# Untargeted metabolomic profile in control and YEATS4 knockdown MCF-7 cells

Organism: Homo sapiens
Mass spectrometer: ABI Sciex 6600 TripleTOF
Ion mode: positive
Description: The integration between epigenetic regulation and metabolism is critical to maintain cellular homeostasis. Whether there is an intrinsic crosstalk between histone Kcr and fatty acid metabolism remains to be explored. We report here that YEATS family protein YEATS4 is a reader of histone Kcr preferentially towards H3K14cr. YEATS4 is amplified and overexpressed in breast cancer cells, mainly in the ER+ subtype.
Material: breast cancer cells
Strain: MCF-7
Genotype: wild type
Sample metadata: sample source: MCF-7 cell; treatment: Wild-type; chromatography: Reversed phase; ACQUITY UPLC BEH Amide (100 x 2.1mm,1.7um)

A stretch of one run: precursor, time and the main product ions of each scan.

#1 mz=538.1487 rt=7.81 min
# Strong (25-100%)
231.055; 409.101; 538.146
# Weak (0-25%)
130.055; 184.077; 199.078; 235.032; 265.041; 283.060; 355.093

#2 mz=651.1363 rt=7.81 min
# Strong (25-100%)
651.134
# Weak (0-25%)
312.065; 344.039; 346.057; 378.034; 522.087; 538.152; 576.109; 633.125; 634.119

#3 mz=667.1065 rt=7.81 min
# Strong (25-100%)
667.106
# Weak (0-25%)
231.052; 288.073; 360.012; 394.001; 435.034; 538.054; 592.075; 649.088; 651.130

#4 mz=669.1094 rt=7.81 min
# Strong (25-100%)
395.998; 669.104
# Weak (0-25%)
266.948; 320.961; 364.031; 437.032; 540.055; 594.067; 651.098; 667.103

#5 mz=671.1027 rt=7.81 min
# Strong (25-100%)
397.997; 671.105
# Weak (0-25%)
184.081; 268.952; 322.963; 542.058; 542.170; 596.052; 653.097; 669.123

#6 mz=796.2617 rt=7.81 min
# Strong (25-100%)
184.081
# Weak (0-25%)
796.269

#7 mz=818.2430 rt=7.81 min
# Strong (25-100%)
184.079; 206.062; 818.254
# Weak (0-25%)
72.083; 86.099; 104.112; 125.003; 146.986; 635.178; 689.204

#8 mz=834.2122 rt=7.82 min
# Strong (25-100%)
818.242; 834.223
# Weak (0-25%)
80.933; 104.109; 206.066; 222.050; 355.077; 614.194; 635.146; 790.450

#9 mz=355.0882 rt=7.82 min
# Strong (25-100%)
177.036; 235.030
# Weak (0-25%)
76.024; 97.884; 130.061; 131.049; 145.192; 179.053; 219.988; 250.140

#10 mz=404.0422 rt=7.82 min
# Strong (25-100%)
112.053
# Weak (0-25%)
95.029; 97.030; 100.043; 104.059; 184.087; 208.074; 253.806; 277.880; 278.049

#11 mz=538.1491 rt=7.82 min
# Strong (25-100%)
231.052; 409.103
# Weak (0-25%)
136.065; 147.069; 181.066; 199.082; 265.034; 288.078; 322.067; 340.086

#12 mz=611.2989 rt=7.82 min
# Strong (25-100%)
184.081
# Weak (0-25%)
177.041; 231.048; 271.019; 355.088; 356.092; 421.095; 475.119; 538.142; 550.157

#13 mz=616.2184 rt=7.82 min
# Strong (25-100%)
231.050; 357.087; 358.086; 412.099; 486.131; 487.135; 541.146; 598.178
# Weak (0-25%)
356.092; 411.107

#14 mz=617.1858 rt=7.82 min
# Strong (25-100%)
357.082; 358.089; 359.087; 413.098; 487.129; 488.141; 542.157; 599.168; 617.183
# Weak (0-25%)
486.137

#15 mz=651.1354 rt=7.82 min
# Strong (25-100%)
651.134
# Weak (0-25%)
326.031; 344.044; 346.044; 358.092; 378.023; 486.128; 522.084; 576.095; 633.118

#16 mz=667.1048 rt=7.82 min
# Strong (25-100%)
649.084; 651.134; 667.110
# Weak (0-25%)
184.079; 288.069; 360.009; 362.025; 393.995; 538.061; 592.065

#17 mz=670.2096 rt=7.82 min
# Strong (25-100%)
364.017; 365.024; 396.004; 397.003; 466.129; 484.147; 541.162; 595.191; 652.199
# Weak (0-25%)
245.074

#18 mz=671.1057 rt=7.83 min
# Strong (25-100%)
671.102
# Weak (0-25%)
231.050; 274.114; 322.958; 366.020; 398.000; 439.017; 542.065; 596.080; 653.072

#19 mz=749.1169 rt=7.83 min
# Strong (25-100%)
651.137
# Weak (0-25%)
542.039; 671.105

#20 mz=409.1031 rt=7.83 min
# Strong (25-100%)
184.085; 231.055; 289.066
# Weak (0-25%)
86.096; 178.950; 179.074; 185.038; 199.084; 244.184; 265.048

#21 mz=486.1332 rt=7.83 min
# Strong (25-100%)
120.965; 130.053; 136.064; 156.020; 177.039; 179.033; 180.016; 233.058; 274.070; 357.084

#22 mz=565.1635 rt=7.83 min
# Strong (25-100%)
136.064; 258.064; 260.075; 361.066; 436.113; 490.130; 565.167
# Weak (0-25%)
177.041; 184.075; 211.036

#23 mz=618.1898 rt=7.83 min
# Strong (25-100%)
355.087; 484.137; 613.181
# Weak (0-25%)
177.037; 231.050; 235.034; 409.100; 466.125; 538.152; 595.174

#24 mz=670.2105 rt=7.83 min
# Strong (25-100%)
397.011; 541.165; 595.184; 652.199; 670.217
# Weak (0-25%)
231.055; 288.080; 363.112; 364.023; 365.026

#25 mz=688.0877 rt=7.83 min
# Strong (25-100%)
284.066; 670.119
# Weak (0-25%)
57.927; 126.058; 150.062; 168.070; 248.053; 266.049; 541.159; 543.994

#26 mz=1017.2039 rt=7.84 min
# Strong (25-100%)
508.031; 604.052; 613.192
# Weak (0-25%)
136.070; 139.123; 410.025; 484.137; 507.854; 622.073; 744.118

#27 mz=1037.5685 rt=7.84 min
# Strong (25-100%)
613.188; 614.194; 998.612; 1017.182
# Weak (0-25%)
55.026; 76.055; 184.077; 229.249; 242.124; 249.192

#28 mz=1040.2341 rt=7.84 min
# Strong (25-100%)
613.174
# Weak (0-25%)
184.081; 355.077; 484.137; 614.170; 635.163; 1037.343; 1037.637; 1038.058; 1040.228

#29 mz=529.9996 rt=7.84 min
# Strong (25-100%)
97.035; 136.067; 232.094; 250.102; 280.915; 296.976; 376.947; 415.965; 450.025; 530.003

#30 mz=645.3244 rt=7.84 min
# Strong (25-100%)
70.068; 173.134; 201.131; 387.066; 471.191; 487.752; 488.252; 516.122
# Weak (0-25%)
316.177; 455.230

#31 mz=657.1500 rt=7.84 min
# Strong (25-100%)
657.143
# Weak (0-25%)
70.071; 129.037; 132.058; 355.101; 384.044; 484.162; 528.106; 639.151; 645.166

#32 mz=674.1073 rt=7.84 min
# Strong (25-100%)
277.023; 323.036; 369.016; 599.061; 657.147; 674.112
# Weak (0-25%)
94.012; 120.081; 129.107; 187.106

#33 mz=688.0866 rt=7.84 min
# Strong (25-100%)
284.073
# Weak (0-25%)
69.948; 109.030; 150.058; 168.070; 206.028; 248.044; 266.058; 428.053; 529.994

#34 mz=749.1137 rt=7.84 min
# Strong (25-100%)
651.126
# Weak (0-25%)
70.067; 75.889; 126.064; 150.024; 180.984; 184.091; 284.066; 633.125; 688.196

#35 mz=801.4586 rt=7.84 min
# Strong (25-100%)
97.106; 159.094; 184.077; 651.144; 664.405; 763.410; 783.452
# Weak (0-25%)
75.886; 86.097; 130.855

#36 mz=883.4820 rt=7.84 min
# Strong (25-100%)
883.488
# Weak (0-25%)
72.084; 169.088; 180.975; 183.938; 184.073; 224.116; 736.372; 801.783; 877.804

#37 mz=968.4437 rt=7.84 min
# Strong (25-100%)
883.818; 968.453
# Weak (0-25%)
104.056; 155.056; 184.073; 459.366; 613.192; 874.401; 883.497; 884.144

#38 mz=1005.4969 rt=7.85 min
# Strong (25-100%)
202.031; 242.174; 298.268; 315.965; 324.384; 337.752; 361.865; 805.021; 968.488; 968.982

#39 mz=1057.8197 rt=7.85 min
# Strong (25-100%)
243.109; 631.376; 672.369; 696.876; 755.405; 968.519; 1005.512; 1054.236; 1054.423; 1057.834

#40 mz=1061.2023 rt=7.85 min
# Strong (25-100%)
1055.441; 1057.940; 1058.219
# Weak (0-25%)
613.171; 635.163; 755.424; 1026.215; 1057.565; 1057.716; 1058.415

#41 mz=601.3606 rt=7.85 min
# Strong (25-100%)
407.246; 601.365
# Weak (0-25%)
70.067; 126.060; 195.120; 213.132; 292.184; 310.189; 486.283; 504.303

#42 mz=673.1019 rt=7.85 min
# Strong (25-100%)
86.100; 399.990; 407.246; 544.082; 598.092; 601.365; 635.160
# Weak (0-25%)
148.172; 184.081; 187.112

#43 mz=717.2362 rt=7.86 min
# Strong (25-100%)
180.095; 181.096; 588.180
# Weak (0-25%)
70.069; 184.081; 355.090; 376.170; 377.171; 484.134; 699.238

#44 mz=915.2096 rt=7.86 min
# Strong (25-100%)
308.103; 712.118
# Weak (0-25%)
70.065; 179.055; 184.083; 583.072; 613.185; 717.664; 915.202

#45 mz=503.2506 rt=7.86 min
# Strong (25-100%)
60.050; 74.913; 84.084; 102.060; 104.088; 106.056; 107.138; 117.033; 129.079; 258.125

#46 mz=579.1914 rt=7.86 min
# Strong (25-100%)
229.032; 304.071; 450.147
# Weak (0-25%)
76.041; 136.064; 146.984; 201.038; 231.050; 283.055; 561.179

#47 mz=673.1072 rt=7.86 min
# Strong (25-100%)
673.109
# Weak (0-25%)
128.132; 129.109; 133.064; 206.864; 227.868; 228.985; 232.769; 272.956; 544.059

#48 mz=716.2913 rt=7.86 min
# Strong (25-100%)
180.093
# Weak (0-25%)
120.056; 149.041; 180.914; 196.971; 304.730; 349.220; 431.371; 593.119; 673.116

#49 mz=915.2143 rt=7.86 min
# Strong (25-100%)
308.105; 712.126
# Weak (0-25%)
139.968; 179.057; 224.008; 583.068; 817.221; 865.924

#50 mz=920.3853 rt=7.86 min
# Strong (25-100%)
528.219; 920.384
# Weak (0-25%)
190.088; 204.092; 298.116; 308.110; 357.164; 366.152; 393.178; 712.133

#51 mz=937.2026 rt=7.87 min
# Strong (25-100%)
330.081; 528.206; 734.124; 920.396; 937.199
# Weak (0-25%)
251.861; 605.283; 613.188; 636.173; 915.453

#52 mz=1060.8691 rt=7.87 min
# Strong (25-100%)
915.470; 937.026; 1060.877
# Weak (0-25%)
184.081; 588.541; 605.176; 635.188; 734.097; 872.013; 931.524

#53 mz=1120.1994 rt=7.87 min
# Strong (25-100%)
613.185; 1120.207
# Weak (0-25%)
184.075; 484.137; 595.177; 635.195; 693.153; 809.162; 1060.858; 1061.032

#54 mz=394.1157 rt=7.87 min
# Strong (25-100%)
97.053; 182.088
# Weak (0-25%)
61.058; 86.043; 88.034; 114.043; 136.059; 139.073; 177.060; 309.071

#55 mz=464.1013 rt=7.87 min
# Strong (25-100%)
252.082
# Weak (0-25%)
136.068; 182.082; 184.083; 188.061; 192.064; 206.066; 234.160; 343.028; 429.115

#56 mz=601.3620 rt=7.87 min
# Strong (25-100%)
407.249; 601.365
# Weak (0-25%)
70.065; 126.058; 195.116; 213.130; 252.082; 310.186; 405.991; 504.306

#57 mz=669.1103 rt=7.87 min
# Strong (25-100%)
601.351; 669.108
# Weak (0-25%)
213.138; 231.052; 364.020; 396.003; 407.246; 504.306; 594.074; 651.094

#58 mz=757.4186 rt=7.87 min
# Strong (25-100%)
70.069; 123.843; 136.078; 172.082; 184.083; 190.786; 194.206; 224.101; 395.998; 669.097

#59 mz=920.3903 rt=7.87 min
# Strong (25-100%)
357.156; 528.222; 920.388
# Weak (0-25%)
184.081; 204.092; 393.184; 757.399; 757.763; 758.328; 902.378

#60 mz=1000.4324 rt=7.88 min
# Strong (25-100%)
1000.421
# Weak (0-25%)
184.085; 331.763; 528.199; 531.159; 707.393; 758.316; 920.200; 920.400; 960.531

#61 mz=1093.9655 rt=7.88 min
# Strong (25-100%)
1093.960
# Weak (0-25%)
357.026; 573.484; 613.192; 635.177; 765.314; 956.168; 1000.438; 1001.101; 1090.588

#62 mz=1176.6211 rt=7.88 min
# Strong (25-100%)
1093.946; 1094.160; 1094.360; 1176.619
# Weak (0-25%)
173.788; 184.077; 1093.769; 1094.573; 1094.769; 1170.582

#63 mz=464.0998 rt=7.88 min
# Strong (25-100%)
252.087
# Weak (0-25%)
69.034; 98.961; 104.111; 135.075; 136.068; 156.034; 184.087; 343.041; 431.114

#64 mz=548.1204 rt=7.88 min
# Strong (25-100%)
136.068; 200.938; 206.060; 252.091; 330.071; 334.035; 428.059; 432.034; 486.115; 530.003

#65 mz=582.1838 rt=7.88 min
# Strong (25-100%)
136.070; 184.087; 231.052; 340.078; 355.093; 484.131; 490.124; 541.394; 565.171; 582.186

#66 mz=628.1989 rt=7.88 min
# Strong (25-100%)
84.087; 129.106; 226.133; 243.153; 325.202; 498.303; 529.994; 554.838; 555.176; 619.853

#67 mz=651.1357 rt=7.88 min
# Strong (25-100%)
628.385; 651.144
# Weak (0-25%)
70.068; 184.079; 315.181; 344.036; 378.034; 522.100; 576.091; 633.121

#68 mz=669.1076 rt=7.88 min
# Strong (25-100%)
669.104
# Weak (0-25%)
171.080; 184.081; 320.971; 343.997; 364.025; 396.012; 540.058; 594.091; 651.148

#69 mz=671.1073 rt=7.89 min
# Strong (25-100%)
669.115; 671.105
# Weak (0-25%)
233.041; 290.986; 322.963; 397.997; 413.007; 542.065; 567.951; 596.062

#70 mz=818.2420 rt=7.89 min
# Strong (25-100%)
184.077; 206.064; 818.242
# Weak (0-25%)
330.135; 429.211; 430.207; 595.808; 635.160; 671.105; 689.188

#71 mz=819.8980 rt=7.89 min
# Strong (25-100%)
818.246; 819.903
# Weak (0-25%)
72.083; 103.028; 170.142; 184.077; 201.923; 206.054; 213.820; 224.905

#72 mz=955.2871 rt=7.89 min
# Strong (25-100%)
708.732; 709.057; 755.409; 755.753; 785.097; 785.444; 785.775; 804.116
# Weak (0-25%)
72.082; 675.707

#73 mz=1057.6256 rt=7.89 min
# Strong (25-100%)
785.117; 955.416; 955.533
# Weak (0-25%)
418.512; 708.728; 732.084; 785.416; 1017.567; 1017.962; 1031.765

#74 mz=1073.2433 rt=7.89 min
# Strong (25-100%)
1073.244
# Weak (0-25%)
184.079; 464.146; 566.210; 646.191; 664.209; 944.190; 1055.235; 1057.615; 1058.017

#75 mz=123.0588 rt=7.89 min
# Strong (25-100%)
78.037; 80.052; 123.061
# Weak (0-25%)
41.030; 42.037; 51.025; 53.039; 64.908; 96.049; 106.028

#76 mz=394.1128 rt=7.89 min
# Strong (25-100%)
97.055; 182.084
# Weak (0-25%)
80.052; 86.037; 137.062; 140.066; 278.109; 309.078

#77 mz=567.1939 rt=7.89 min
# Strong (25-100%)
179.059; 308.096
# Weak (0-25%)
97.052; 130.056; 131.044; 136.067; 162.031; 177.038; 182.088; 233.067

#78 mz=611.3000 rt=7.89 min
# Strong (25-100%)
101.073; 102.056; 129.068; 130.053; 184.081; 240.103; 318.145; 329.158; 574.817; 575.067

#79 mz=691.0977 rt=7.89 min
# Strong (25-100%)
184.079
# Weak (0-25%)
86.097; 130.056; 240.107; 574.817; 575.316; 611.335; 611.592; 611.828; 662.382

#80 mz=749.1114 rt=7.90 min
# Strong (25-100%)
651.134
# Weak (0-25%)
136.075; 184.083; 185.082; 255.980; 262.927; 279.315; 288.097; 288.840; 611.589

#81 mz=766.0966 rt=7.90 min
# Strong (25-100%)
84.046; 86.099; 115.092; 184.079; 432.028; 472.959; 530.016; 626.041; 644.038; 651.138

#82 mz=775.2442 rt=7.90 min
# Strong (25-100%)
274.098; 484.147; 550.161; 757.257; 775.237
# Weak (0-25%)
72.057; 86.096; 421.092; 613.161; 739.231

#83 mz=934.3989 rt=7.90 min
# Strong (25-100%)
934.400
# Weak (0-25%)
204.094; 246.979; 366.168; 407.190; 428.071; 528.209; 613.185; 757.241; 772.317

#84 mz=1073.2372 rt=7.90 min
# Strong (25-100%)
1073.240
# Weak (0-25%)
367.145; 437.153; 464.143; 566.221; 646.184; 873.010; 934.391; 944.194; 1055.240

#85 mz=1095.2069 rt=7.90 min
# Strong (25-100%)
1073.240; 1095.202
# Weak (0-25%)
93.885; 184.081; 646.202; 668.160; 900.015; 944.164; 966.185; 1015.538

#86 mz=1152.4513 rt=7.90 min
# Strong (25-100%)
325.124; 487.188; 649.249; 811.310; 973.367; 1135.437
# Weak (0-25%)
145.058; 163.066; 1095.183; 1152.463

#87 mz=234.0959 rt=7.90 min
# Strong (25-100%)
123.059
# Weak (0-25%)
56.051; 78.037; 80.052; 83.038; 84.046; 106.034

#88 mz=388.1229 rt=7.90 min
# Strong (25-100%)
123.061
# Weak (0-25%)
56.051; 71.088; 72.083; 80.054; 84.046; 101.059; 111.045; 129.058; 231.055

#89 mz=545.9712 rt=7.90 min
# Strong (25-100%)
136.067; 410.042; 428.053
# Weak (0-25%)
97.030; 166.844; 296.884; 348.089; 410.910; 431.929; 447.997

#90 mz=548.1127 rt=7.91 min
# Strong (25-100%)
136.065; 428.047; 486.121; 531.007
# Weak (0-25%)
159.064; 184.077; 314.977; 330.076; 334.035; 392.129

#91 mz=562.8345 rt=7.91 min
# Strong (25-100%)
70.068; 84.084; 129.107; 269.130; 399.257; 463.281; 481.297; 486.983; 504.051; 562.828

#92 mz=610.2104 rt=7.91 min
# Strong (25-100%)
184.081; 221.100; 267.008; 281.061; 299.090; 355.093; 371.098; 532.994; 562.821
# Weak (0-25%)
103.953

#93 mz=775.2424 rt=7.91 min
# Strong (25-100%)
355.088; 484.143; 550.154; 757.241; 775.241
# Weak (0-25%)
86.095; 238.076; 274.107; 421.100; 613.167

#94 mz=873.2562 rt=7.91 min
# Strong (25-100%)
475.119; 484.122; 492.142; 550.138; 613.202; 757.214; 775.249; 814.788; 855.242; 873.263

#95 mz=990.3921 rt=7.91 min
# Strong (25-100%)
325.129; 487.179; 649.249; 811.314; 873.309
# Weak (0-25%)
70.879; 184.077; 873.085; 873.496; 873.691

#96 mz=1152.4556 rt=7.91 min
# Strong (25-100%)
325.129; 487.182; 649.249; 811.302; 973.371; 1135.423
# Weak (0-25%)
145.051; 163.061; 184.081; 1152.449

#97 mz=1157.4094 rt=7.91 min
# Strong (25-100%)
1157.402
# Weak (0-25%)
184.075; 325.131; 487.197; 649.245; 811.318; 973.367; 1109.171; 1135.423; 1152.435

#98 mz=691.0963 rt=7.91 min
# Strong (25-100%)
136.064; 184.075; 410.051; 428.051
# Weak (0-25%)
70.069; 216.031; 330.066; 348.086; 508.022; 649.958

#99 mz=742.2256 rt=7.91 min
# Strong (25-100%)
184.077; 545.996; 613.192; 620.036; 691.338; 724.215
# Weak (0-25%)
102.059; 103.068; 178.099; 206.032

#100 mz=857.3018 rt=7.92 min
# Strong (25-100%)
857.307
# Weak (0-25%)
184.081; 227.111; 231.814; 238.104; 240.147; 259.103; 275.041; 742.246; 839.297

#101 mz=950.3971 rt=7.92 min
# Strong (25-100%)
857.294; 950.402
# Weak (0-25%)
184.081; 204.090; 423.174; 528.206; 707.498; 788.334; 857.146; 932.399

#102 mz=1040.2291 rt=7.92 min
# Strong (25-100%)
184.087; 484.147; 613.178; 885.412; 950.385; 950.528
# Weak (0-25%)
141.992; 204.096; 423.180; 460.855

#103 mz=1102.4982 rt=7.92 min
# Strong (25-100%)
1102.488
# Weak (0-25%)
184.075; 192.118; 240.147; 539.265; 574.319; 613.203; 993.176; 1040.243; 1069.615

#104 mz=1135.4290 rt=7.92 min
# Strong (25-100%)
184.077; 325.126; 487.185; 613.206; 649.235
# Weak (0-25%)
91.983; 406.093; 811.326; 973.385; 1038.050

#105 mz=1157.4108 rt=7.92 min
# Strong (25-100%)
1157.412
# Weak (0-25%)
204.096; 325.121; 490.192; 613.164; 742.249; 1060.159; 1130.305; 1135.565; 1153.843

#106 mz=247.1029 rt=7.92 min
# Strong (25-100%)
136.067
# Weak (0-25%)
41.042; 43.018; 56.052; 84.048; 119.041; 148.066; 149.079; 174.092; 190.078

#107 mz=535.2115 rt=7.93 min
# Strong (25-100%)
148.066; 260.082; 277.112; 406.167; 454.155; 535.213
# Weak (0-25%)
70.067; 84.048; 184.083; 214.081

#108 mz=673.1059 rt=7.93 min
# Strong (25-100%)
80.100; 145.962; 148.063; 277.114; 277.330; 357.074; 384.973; 398.009; 530.874; 655.128

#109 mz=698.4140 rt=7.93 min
# Strong (25-100%)
504.301; 698.410
# Weak (0-25%)
126.061; 160.892; 179.057; 310.189; 407.255; 572.004; 601.365; 646.263

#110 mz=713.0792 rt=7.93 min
# Strong (25-100%)
184.081; 713.083
# Weak (0-25%)
70.065; 462.005; 463.977; 504.310; 559.995; 577.999; 601.355; 615.094

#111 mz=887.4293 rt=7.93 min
# Strong (25-100%)
181.969; 184.077; 292.124; 363.168; 403.167; 420.204; 491.223; 696.343; 792.871; 878.421

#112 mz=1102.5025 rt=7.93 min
# Strong (25-100%)
1102.507
# Weak (0-25%)
184.075; 234.830; 255.303; 260.957; 262.055; 266.164; 887.223; 887.726; 996.012

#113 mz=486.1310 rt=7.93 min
# Strong (25-100%)
102.060; 184.081; 211.016; 234.996; 255.088; 257.069; 274.058; 288.818; 311.981; 357.085

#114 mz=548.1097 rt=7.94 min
# Strong (25-100%)
136.065; 177.040; 376.928; 394.939; 413.067; 428.051; 432.017; 450.025; 530.004; 531.007

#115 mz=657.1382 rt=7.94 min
# Strong (25-100%)
70.063; 168.068; 169.077; 184.089; 186.087; 191.939; 272.318; 274.105; 298.174; 555.312

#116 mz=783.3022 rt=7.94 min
# Strong (25-100%)
101.084; 241.099; 517.205; 646.266; 657.141; 657.357; 765.307; 783.307
# Weak (0-25%)
70.065; 120.050

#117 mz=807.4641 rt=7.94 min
# Strong (25-100%)
807.464
# Weak (0-25%)
70.065; 72.082; 86.100; 174.066; 183.156; 242.163; 303.111; 783.213; 783.795

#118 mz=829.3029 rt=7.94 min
# Strong (25-100%)
295.110; 472.174; 478.099; 517.192; 755.247; 807.460; 807.804; 811.267
# Weak (0-25%)
184.051; 204.086
